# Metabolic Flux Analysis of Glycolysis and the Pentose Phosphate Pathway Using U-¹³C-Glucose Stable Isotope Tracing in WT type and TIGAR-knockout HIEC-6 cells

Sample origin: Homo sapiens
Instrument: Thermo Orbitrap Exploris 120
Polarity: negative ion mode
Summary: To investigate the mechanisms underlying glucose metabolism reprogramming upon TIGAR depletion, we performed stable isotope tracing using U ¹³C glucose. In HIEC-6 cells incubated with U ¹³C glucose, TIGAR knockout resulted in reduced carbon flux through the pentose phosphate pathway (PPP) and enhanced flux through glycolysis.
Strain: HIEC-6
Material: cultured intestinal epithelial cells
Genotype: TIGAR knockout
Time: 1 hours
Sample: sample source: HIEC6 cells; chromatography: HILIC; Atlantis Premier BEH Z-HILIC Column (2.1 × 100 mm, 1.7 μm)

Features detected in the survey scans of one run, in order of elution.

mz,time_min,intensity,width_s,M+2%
165.8373,1.37,2.6e5,2,-
114.9341,1.38,4.5e5,2,-
279.0390,1.38,3.4e5,4,33
234.9758,1.38,1.2e6,2,-
194.9058,1.39,1.6e6,2,-
243.0622,1.39,8.9e5,4,-
146.9660,1.39,3.9e5,4,-
141.0169,1.39,1.3e6,2,-
135.0312,1.39,7.6e5,2,-
168.9894,1.41,5.0e5,2,-
119.9470,1.41,3.5e5,27,-
142.9249,1.41,2.7e5,2,-
92.9280,1.41,2.4e5,8,-
85.0043,1.42,3.0e5,27,-
194.9058,1.42,1.7e6,2,-
114.9341,1.43,4.5e5,4,-
112.0517,1.44,5.3e5,3,-
135.8948,1.44,3.0e5,11,-
117.9287,1.44,1.0e6,4,-
168.9894,1.44,5.2e5,4,-
154.9474,1.44,2.2e5,7,-
194.9058,1.45,1.8e6,6,-
121.0295,1.45,1.0e6,3,-
141.0169,1.45,1.3e6,4,-
192.0666,1.45,4.3e5,5,-
146.9660,1.45,2.9e5,2,-
99.9258,1.45,2.3e5,27,-
114.9341,1.46,4.4e5,2,-
131.0714,1.47,1.9e5,5,-
142.9249,1.47,2.7e5,2,-
110.9758,1.48,1.9e5,2,-
141.0169,1.48,1.5e6,3,-
234.9758,1.49,1.2e6,5,-
146.9660,1.49,3.5e5,2,-
216.8538,1.50,2.4e5,3,-
92.9280,1.51,2.1e5,4,-
159.9392,1.51,4.2e5,1,-
165.8373,1.51,2.2e5,11,-
141.0169,1.52,1.4e6,1,-
73.0295,1.52,2.4e5,2,-
234.9915,1.52,1.9e5,3,-
114.9341,1.53,3.9e5,4,-
194.9058,1.54,1.6e6,2,-
141.0169,1.54,1.5e6,1,-
209.0455,1.54,5.5e5,4,-
159.9392,1.54,4.2e5,2,-
234.9758,1.55,1.3e6,2,-
211.9292,1.55,1.8e5,62,-
142.9250,1.55,2.6e5,2,-
118.9269,1.56,2.2e5,3,-
234.9758,1.56,1.3e6,5,-
143.9915,1.56,2.2e5,20,-
208.1190,1.57,3.3e5,3,-
168.9894,1.57,5.3e5,2,-
171.8853,1.58,1.8e6,1,-
144.8664,1.58,4.1e5,1,-
190.8593,1.58,3.4e5,1,-
146.8634,1.58,3.1e5,1,-
160.9360,1.58,3.0e5,1,-
192.8563,1.58,2.2e5,2,-
125.8925,1.58,4.9e5,4,-
235.8438,1.59,4.0e5,3,-
201.9061,1.60,7.0e5,3,-
456.8388,1.60,3.0e5,2,-
216.8537,1.60,2.9e5,5,-
73.0295,1.60,2.8e5,8,-
626.7941,1.60,2.7e5,3,-
241.9226,1.60,1.8e5,4,-
161.9136,1.60,1.1e6,3,-
401.8986,1.60,9.5e5,3,-
203.0866,1.60,9.4e5,3,-
316.9212,1.60,4.9e5,3,-
502.8503,1.60,3.7e5,2,-
115.9207,1.60,2.9e5,5,-
417.8727,1.60,2.4e5,2,-
741.8089,1.60,2.2e5,2,-
249.8919,1.60,1.5e6,2,-
202.0788,1.60,1.4e6,3,-
225.9266,1.60,1.2e6,2,-
231.9436,1.60,8.7e5,3,-
247.8984,1.60,7.9e5,2,-
486.8763,1.60,7.4e5,2,-
571.8539,1.60,6.3e5,2,-
587.8277,1.60,4.5e5,2,-
201.0709,1.60,4.1e5,3,23
371.8612,1.60,3.7e5,2,-
656.8314,1.60,3.3e5,2,-
245.8864,1.60,3.2e5,2,-
245.8881,1.60,2.7e5,3,-
120.0316,1.60,2.1e5,21,-
201.8995,1.60,2.0e5,2,-
141.0169,1.61,7.9e5,2,-
334.9780,1.61,7.0e5,2,37
168.9894,1.61,6.7e5,6,-
672.8055,1.61,3.1e5,2,-
541.8164,1.61,3.0e5,2,-
240.9249,1.62,2.8e5,4,-
335.9758,1.62,3.0e5,2,-
217.8782,1.63,1.2e6,4,-
173.8824,1.63,7.5e5,4,-
219.8753,1.63,5.1e5,2,-
216.8803,1.63,4.4e5,2,-
144.8664,1.63,4.2e5,1,-
190.8593,1.63,3.8e5,2,-
192.8562,1.63,2.1e5,1,-
146.8634,1.64,3.1e5,1,-
143.9914,1.64,1.8e5,2,-
158.9394,1.64,8.9e5,2,-
135.8948,1.64,2.2e5,5,-
134.8947,1.65,1.9e6,12,-
136.8917,1.65,5.8e5,3,-
119.9470,1.65,3.0e5,12,-
281.9379,1.65,2.9e5,3,67
158.0823,1.65,2.0e5,6,-
141.0169,1.66,1.4e6,3,-
153.0670,1.66,2.0e5,3,-
149.9867,1.66,2.0e5,2,-
235.0700,1.66,1.8e5,3,-
117.9287,1.66,6.6e5,2,-
159.9392,1.66,3.6e5,3,-
114.9341,1.66,3.2e5,2,-
85.0295,1.66,2.2e5,2,-
154.9474,1.66,1.9e5,3,-
201.0255,1.67,2.4e5,5,-
141.0169,1.68,1.6e6,2,-
146.9660,1.68,3.7e5,5,-
117.9287,1.68,7.1e5,1,-
136.8917,1.69,5.0e5,11,-
229.9299,1.69,2.6e5,29,-
85.0295,1.69,2.4e5,2,-
114.9341,1.69,3.3e5,3,-
191.9838,1.70,2.7e5,4,-
92.9280,1.70,1.8e5,6,-
194.9058,1.70,1.5e6,15,-
114.9341,1.71,3.0e5,3,-
190.0543,1.71,7.8e5,4,5
168.9894,1.72,4.5e5,4,-
142.9249,1.72,2.3e5,6,-
114.9493,1.73,2.5e5,10,-
117.9287,1.73,7.0e5,1,-
178.0509,1.73,2.3e5,3,-
168.9894,1.74,4.0e5,2,-
159.9392,1.74,3.9e5,3,-
191.9838,1.74,3.0e5,3,-
154.9474,1.74,1.8e5,2,-
117.9287,1.75,7.2e5,10,-
114.9341,1.75,3.1e5,7,-
178.0510,1.75,2.0e5,1,-
271.9404,1.75,2.3e5,29,-
118.9269,1.76,1.9e5,9,-
141.0169,1.78,1.8e6,6,-
151.0261,1.78,4.2e5,1,-
154.9474,1.78,1.8e5,11,-
142.9249,1.79,2.5e5,3,-
168.9893,1.79,4.2e5,5,-
85.0043,1.80,2.2e5,2,-
146.9660,1.80,3.1e5,5,-
151.0262,1.81,9.2e5,2,-
176.0387,1.82,3.3e5,4,-
118.9269,1.83,1.9e5,3,-
186.1135,1.83,1.8e5,2,-
85.0043,1.83,2.5e5,3,-
114.9493,1.83,2.4e5,4,-
136.0074,1.84,5.1e5,4,5
142.9249,1.84,3.3e5,3,-
170.8332,1.84,2.7e5,12,-
163.0183,1.84,5.3e5,3,5
146.9659,1.84,2.8e5,2,-
114.9341,1.85,2.8e5,2,-
211.9292,1.85,2.4e5,28,-
168.9893,1.85,3.8e5,2,-
186.1135,1.85,2.4e5,3,-
217.0030,1.88,8.6e5,14,-
191.9838,1.88,4.0e5,8,-
146.9660,1.89,2.9e5,2,-
191.9838,1.91,4.0e5,2,-
143.9914,1.91,2.5e5,5,-
85.0043,1.91,2.7e5,6,-
114.9343,1.91,2.6e5,3,-
119.9470,1.91,2.0e5,12,-
141.0169,1.92,2.0e6,2,-
168.9893,1.92,3.4e5,2,-
218.9583,1.93,2.0e5,33,-
168.9893,1.94,3.3e5,1,-
217.0030,1.96,9.2e5,5,-
114.9341,1.96,2.3e5,6,-
267.0735,1.96,7.2e5,4,-
87.0087,1.96,2.3e5,4,-
117.9287,1.97,5.1e5,3,-
201.0255,1.97,4.5e5,18,-
191.9838,1.98,4.1e5,4,-
209.1547,1.98,1.9e5,7,-
85.0043,1.99,2.9e5,6,-
143.9914,2.00,2.1e5,3,-
146.9660,2.01,2.7e5,4,-
305.0231,2.01,1.8e5,28,-
217.0030,2.03,1.0e6,4,-
168.8362,2.03,2.9e5,13,-
143.9914,2.03,2.4e5,2,-
146.9660,2.04,2.3e5,2,-
255.0978,2.05,2.5e5,4,-
317.9768,2.06,2.2e5,22,-
201.0255,2.06,4.3e5,11,-
168.9894,2.06,3.1e5,4,-
481.9826,2.06,2.0e5,21,-
117.9287,2.07,6.0e5,3,-
146.9660,2.07,2.4e5,6,-
399.9796,2.07,1.8e5,21,-
191.9838,2.07,4.4e5,5,-
194.9058,2.09,1.2e6,4,-
165.8373,2.10,1.7e5,14,-
165.0750,2.10,2.4e5,1,-
170.8332,2.11,4.7e5,17,18
237.9164,2.11,1.8e5,32,-
159.9392,2.12,1.0e6,15,-
142.9250,2.12,8.7e5,14,-
161.9356,2.12,4.4e5,21,-
141.9286,2.12,2.0e5,5,-
348.9858,2.12,1.8e5,8,-
148.0485,2.12,3.6e5,1,-
144.0666,2.12,2.7e5,3,-
72.0091,2.13,6.3e5,1,-
168.9894,2.13,3.3e5,5,-
194.9058,2.13,1.6e6,3,-
100.9336,2.13,9.9e5,1,-
238.9128,2.13,7.3e5,32,-
190.0995,2.13,3.0e5,3,-
321.0388,2.13,2.4e5,3,-
218.1034,2.14,1.0e6,3,-
130.0510,2.14,7.6e5,3,-
299.0210,2.14,3.7e5,6,-
157.0619,2.14,2.8e5,3,-
281.0103,2.14,2.7e5,5,-
527.0945,2.14,2.3e5,5,-
86.0247,2.14,2.2e5,3,-
415.0350,2.14,1.8e5,3,36
280.0125,2.14,8.6e5,5,-
340.0336,2.14,6.8e5,6,-
550.1494,2.14,5.8e5,3,-
282.0081,2.14,4.3e5,4,-
528.0920,2.14,3.6e5,5,-
367.1065,2.14,3.3e5,4,-
515.1387,2.14,2.4e5,4,-
118.9269,2.14,2.0e5,8,-
120.0316,2.14,1.8e5,28,-
134.8947,2.15,1.4e6,4,-
249.0493,2.15,1.3e6,4,-
341.0314,2.15,1.3e6,7,-
115.9207,2.15,9.3e5,3,-
445.0915,2.15,8.1e5,4,-
385.0703,2.15,4.3e5,3,38
632.1524,2.15,3.4e5,4,-
715.1539,2.15,2.6e5,4,-
820.2121,2.15,2.1e5,3,-
738.2087,2.15,1.9e5,2,-
551.1470,2.15,1.4e6,3,-
100.9336,2.15,1.2e6,2,-
222.0303,2.15,7.7e5,5,44
433.1356,2.15,4.9e5,4,-
297.9386,2.15,3.8e5,4,-
319.9616,2.15,3.6e5,5,-
538.1936,2.15,3.6e5,2,-
201.0710,2.15,2.8e5,4,-
449.0637,2.15,2.7e5,3,-
293.1754,2.15,2.7e5,4,-
298.1296,2.15,2.5e5,14,-
296.9367,2.15,2.3e5,4,-
201.9965,2.15,1.9e5,3,-
134.8947,2.16,1.5e6,2,-
72.0091,2.16,8.2e5,2,-
633.1501,2.16,4.8e5,3,14
136.8917,2.16,4.7e5,7,-
299.9355,2.16,4.3e5,4,55
342.0289,2.16,2.8e5,5,-
620.1965,2.16,2.3e5,3,-
421.0470,2.16,2.3e5,4,-
447.0860,2.16,2.0e5,4,36
101.9338,2.16,1.7e5,3,-
115.0401,2.16,4.4e5,3,-
447.0937,2.16,3.0e5,4,-
714.1556,2.16,1.9e5,4,-
256.9659,2.16,1.8e5,5,-
85.0043,2.17,3.0e5,8,-
322.0609,2.17,2.8e5,6,-
134.8947,2.17,1.3e6,1,-
114.9493,2.17,3.3e5,21,-
204.9424,2.17,1.9e5,13,-
342.0349,2.17,1.9e5,6,-
103.0401,2.17,2.1e5,4,-
610.0946,2.18,1.8e5,3,-
142.9250,2.18,9.2e5,6,-
316.9871,2.19,2.6e5,7,-
141.9286,2.20,2.1e5,7,-
158.9391,2.21,2.0e6,7,-
141.0169,2.21,1.6e6,4,-
170.8332,2.21,5.1e5,4,-
191.9838,2.21,4.2e5,1,-
304.9791,2.21,3.7e5,9,-
136.8920,2.22,2.4e5,1,-
165.0750,2.23,4.0e5,3,-
212.0904,2.23,8.2e5,1,-
191.9838,2.24,3.8e5,7,-
317.1483,2.25,5.4e5,4,-
412.1048,2.25,4.4e5,3,-
168.9894,2.25,3.2e5,7,-
388.0604,2.26,4.2e5,3,36
70.0298,2.26,3.7e5,5,-
253.1445,2.26,3.2e5,6,-
243.0622,2.26,1.3e6,2,-
265.1479,2.26,3.4e5,6,-
293.1753,2.26,3.3e5,5,-
293.0425,2.26,2.3e5,4,-
215.0649,2.27,7.4e5,5,-
203.0866,2.27,4.9e5,4,-
114.9341,2.27,4.3e5,18,-
153.0306,2.27,4.2e5,3,-
379.1178,2.27,3.5e5,4,-
160.0074,2.27,3.4e5,5,-
381.0951,2.27,3.3e5,3,-
99.9258,2.27,3.3e5,12,-
262.9525,2.27,3.0e5,4,-
263.9541,2.27,2.7e5,3,-
202.0383,2.27,2.1e5,5,-
518.2436,2.27,2.1e5,3,-
236.1054,2.27,2.0e5,5,-
100.9336,2.27,1.1e6,3,-
115.9207,2.27,8.4e5,1,-
195.9058,2.27,4.3e5,5,-
146.9660,2.27,4.3e5,8,-
359.1499,2.27,2.6e5,3,-
483.1782,2.27,2.4e5,3,-
336.1101,2.27,2.2e5,4,-
436.2404,2.27,2.0e5,3,-
308.0506,2.27,2.0e5,6,-
316.8901,2.27,1.9e5,6,-
377.1227,2.28,1.2e6,4,-
117.9287,2.28,8.9e5,12,-
448.1963,2.28,8.0e5,3,-
202.0788,2.28,7.1e5,5,-
531.1968,2.28,6.5e5,3,-
530.1993,2.28,5.2e5,3,-
247.0260,2.28,3.5e5,5,-
697.2272,2.28,1.8e5,3,-
290.1609,2.28,1.8e5,3,-
343.1724,2.28,1.7e5,4,-
317.1017,2.28,8.1e5,4,35
265.0366,2.28,5.9e5,5,-
353.0782,2.28,4.1e5,4,-
222.9816,2.28,3.8e5,4,-
248.0237,2.28,3.5e5,4,-
285.9772,2.28,3.3e5,4,-
299.1378,2.28,3.3e5,3,-
240.9921,2.28,2.6e5,4,-
612.2022,2.28,2.6e5,4,-
118.9269,2.28,2.5e5,11,-
201.0710,2.28,2.4e5,4,-
450.1905,2.28,2.2e5,3,-
272.0990,2.28,1.7e5,5,-
246.0282,2.29,7.9e5,5,-
188.0460,2.29,6.3e5,5,32
365.1669,2.29,3.7e5,4,-
265.9511,2.29,3.5e5,3,-
613.2000,2.29,3.3e5,4,-
447.1700,2.29,3.0e5,4,-
459.1259,2.29,2.7e5,5,-
684.2737,2.29,2.2e5,3,-
307.0472,2.29,1.5e6,6,-
209.1547,2.30,6.6e5,7,-
159.9392,2.30,6.5e5,2,-
306.0493,2.30,5.3e5,7,43
460.1234,2.30,4.5e5,5,-
288.0766,2.30,3.8e5,5,-
141.0169,2.30,1.2e6,1,-
541.1289,2.31,2.0e5,6,-
542.1263,2.31,1.8e5,6,-
194.9058,2.32,1.5e6,1,-
141.0169,2.32,1.5e6,2,-
159.9392,2.32,8.0e5,2,-
168.8362,2.34,3.5e5,4,-
163.8403,2.34,2.0e5,4,-
165.8373,2.34,1.8e5,4,-
217.0030,2.35,8.6e5,12,-
191.9838,2.35,4.5e5,4,-
201.0255,2.35,4.5e5,11,-
168.9893,2.35,2.8e5,1,-
211.9292,2.35,2.3e5,6,-
116.9725,2.35,3.1e5,3,-
117.9287,2.36,5.4e5,4,-
189.0339,2.36,1.8e5,3,-
141.0169,2.36,1.9e6,4,-
170.8332,2.38,6.3e5,8,20
242.0783,2.38,2.6e5,4,-
194.9058,2.38,1.5e6,4,-
165.8373,2.39,2.9e5,5,-
125.8746,2.39,2.1e5,1,-
163.8403,2.40,3.1e5,5,-
304.9791,2.40,2.9e5,7,-
193.0280,2.40,1.8e5,2,-
166.0179,2.40,3.0e5,1,-
141.0169,2.40,1.6e6,8,-
